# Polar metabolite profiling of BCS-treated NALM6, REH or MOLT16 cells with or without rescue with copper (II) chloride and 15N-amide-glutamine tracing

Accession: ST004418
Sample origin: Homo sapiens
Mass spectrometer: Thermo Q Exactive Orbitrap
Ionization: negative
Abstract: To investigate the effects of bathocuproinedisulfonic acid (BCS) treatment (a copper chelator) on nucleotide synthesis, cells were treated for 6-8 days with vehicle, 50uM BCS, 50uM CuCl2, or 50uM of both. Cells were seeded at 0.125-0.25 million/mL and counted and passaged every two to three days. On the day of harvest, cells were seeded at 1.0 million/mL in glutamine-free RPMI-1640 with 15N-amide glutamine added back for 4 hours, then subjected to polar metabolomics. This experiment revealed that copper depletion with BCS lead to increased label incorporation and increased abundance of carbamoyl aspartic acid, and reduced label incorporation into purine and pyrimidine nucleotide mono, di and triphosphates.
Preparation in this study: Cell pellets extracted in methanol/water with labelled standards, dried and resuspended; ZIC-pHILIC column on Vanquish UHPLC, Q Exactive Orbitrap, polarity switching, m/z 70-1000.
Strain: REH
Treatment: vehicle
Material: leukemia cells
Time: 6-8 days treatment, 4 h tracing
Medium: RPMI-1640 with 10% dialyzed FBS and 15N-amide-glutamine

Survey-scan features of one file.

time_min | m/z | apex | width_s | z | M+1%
11.76 | 265.057 | 1.9e5 | 12 | - | -
11.76 | 232.011 | 1.9e5 | 4 | - | -
11.76 | 461.017 | 1.6e5 | 8 | - | -
11.77 | 485.060 | 1.6e5 | 12 | - | -
11.78 | 313.005 | 2.5e6 | 34 | 1 | 7
11.78 | 165.034 | 4.8e5 | 7 | - | -
11.78 | 671.056 | 1.9e5 | 9 | 1 | 33
11.78 | 343.032 | 1.6e5 | 22 | - | -
11.80 | 267.036 | 1.1e6 | 13 | 1 | 8
11.80 | 312.009 | 6.2e5 | 34 | - | -
11.80 | 453.090 | 2.6e5 | 17 | - | -
11.80 | 397.062 | 1.7e5 | 21 | - | -
11.80 | 424.055 | 1.8e6 | 18 | - | -
11.80 | 100.989 | 1.7e6 | 15 | - | -
11.80 | 443.014 | 4.4e5 | 12 | 1 | 21
11.80 | 140.982 | 2.8e5 | 10 | - | -
11.80 | 285.026 | 2.5e5 | 12 | - | -
11.80 | 197.978 | 1.8e5 | 33 | - | -
11.80 | 572.123 | 1.5e5 | 8 | - | -
11.82 | 362.085 | 6.9e5 | 15 | - | -
11.82 | 449.037 | 1.7e5 | 10 | - | -
11.82 | 381.079 | 1.7e5 | 19 | - | -
11.83 | 87.009 | 1.6e6 | 27 | - | -
11.83 | 441.051 | 1.5e6 | 12 | 1 | 15
11.83 | 75.009 | 9.2e5 | 16 | - | -
11.83 | 393.049 | 8.6e5 | 4 | 1 | 13
11.83 | 605.004 | 3.9e5 | 3 | 1 | 39
11.83 | 673.072 | 2.8e5 | 10 | 1 | 16
11.83 | 229.987 | 2.7e5 | 4 | - | -
11.83 | 503.056 | 2.2e5 | 3 | - | -
11.83 | 383.065 | 2.2e5 | 9 | 1 | 35
11.83 | 612.149 | 2.1e5 | 13 | - | -
11.83 | 148.035 | 2.1e5 | 24 | - | -
11.83 | 419.069 | 2.0e5 | 10 | - | -
11.83 | 408.060 | 1.7e5 | 20 | - | -
11.83 | 602.988 | 1.7e5 | 3 | - | -
11.83 | 345.058 | 1.7e5 | 21 | - | -
11.83 | 443.028 | 1.6e5 | 12 | - | -
11.85 | 578.961 | 7.8e5 | 23 | 1 | 27
11.85 | 242.032 | 7.1e5 | 12 | - | -
11.85 | 423.058 | 6.1e5 | 16 | - | -
11.85 | 209.042 | 2.7e5 | 12 | - | -
11.85 | 279.036 | 2.6e5 | 13 | - | -
11.85 | 197.997 | 1.8e5 | 9 | - | -
11.85 | 425.057 | 1.8e5 | 16 | - | -
11.85 | 173.027 | 1.7e5 | 18 | - | -
11.85 | 397.044 | 1.7e5 | 12 | - | -
11.88 | 304.997 | 1.8e6 | 10 | 1 | 10
11.88 | 611.146 | 7.1e5 | 16 | - | -
11.88 | 99.009 | 6.1e5 | 74 | - | -
11.88 | 617.154 | 4.7e5 | 11 | 1 | 24
11.88 | 185.988 | 2.2e5 | 21 | - | -
11.88 | 262.026 | 2.0e5 | 10 | - | -
11.88 | 165.099 | 1.7e5 | 12 | - | -
11.88 | 457.025 | 1.7e5 | 12 | - | -
11.88 | 517.998 | 1.6e5 | 28 | - | -
11.90 | 304.000 | 4.9e5 | 11 | - | -
11.90 | 305.063 | 3.2e5 | 13 | 1 | 23
11.90 | 306.016 | 2.5e6 | 12 | - | -
11.90 | 263.022 | 6.4e5 | 12 | 1 | 9
11.90 | 322.972 | 6.1e5 | 10 | 1 | 6
11.90 | 321.008 | 5.6e5 | 15 | 1 | 21
11.90 | 340.983 | 4.3e5 | 12 | - | -
11.90 | 418.960 | 4.0e5 | 9 | 1 | 9
11.90 | 191.038 | 1.7e5 | 12 | - | -
11.92 | 336.058 | 6.8e5 | 18 | 1 | 13
11.92 | 245.012 | 3.6e5 | 10 | - | -
11.92 | 338.967 | 2.3e5 | 15 | - | -
11.93 | 133.016 | 1.7e6 | 43 | - | -
11.93 | 265.021 | 1.2e6 | 3 | - | -
11.93 | 273.007 | 1.2e6 | 3 | 1 | 8
11.93 | 138.988 | 8.7e5 | 6 | - | -
11.93 | 128.970 | 7.1e5 | 13 | 1 | 14
11.93 | 393.049 | 7.0e5 | 3 | 1 | 25
11.93 | 233.012 | 5.0e5 | 13 | 1 | 10
11.93 | 605.005 | 4.8e5 | 3 | - | -
11.93 | 510.958 | 3.8e5 | 3 | - | -
11.93 | 177.030 | 3.4e5 | 19 | - | -
11.93 | 350.976 | 3.1e5 | 3 | - | -
11.93 | 161.028 | 3.0e5 | 13 | - | -
11.93 | 221.939 | 3.0e5 | 10 | - | -
11.93 | 591.068 | 2.7e5 | 13 | 1 | 26
11.93 | 272.010 | 2.6e5 | 3 | - | -
11.93 | 291.017 | 2.5e5 | 6 | - | -
11.93 | 392.053 | 2.3e5 | 3 | - | -
11.93 | 503.056 | 1.9e5 | 3 | - | -
11.93 | 144.947 | 1.5e5 | 12 | - | -
11.95 | 364.053 | 2.1e6 | 15 | 1 | 15
11.95 | 296.027 | 7.6e5 | 20 | - | -
11.95 | 201.053 | 5.2e5 | 16 | - | -
11.95 | 235.028 | 4.9e5 | 16 | - | -
11.95 | 110.972 | 4.8e5 | 16 | - | -
11.95 | 165.050 | 3.2e5 | 19 | - | -
11.95 | 154.949 | 2.6e5 | 12 | - | -
11.95 | 299.917 | 2.5e5 | 8 | 1 | 30
11.95 | 320.991 | 2.4e5 | 12 | 1 | 11
11.95 | 319.985 | 2.4e5 | 15 | - | -
11.95 | 200.954 | 2.1e5 | 12 | - | -
11.95 | 588.076 | 2.1e5 | 13 | 1 | 32
11.95 | 226.933 | 2.0e5 | 9 | - | -
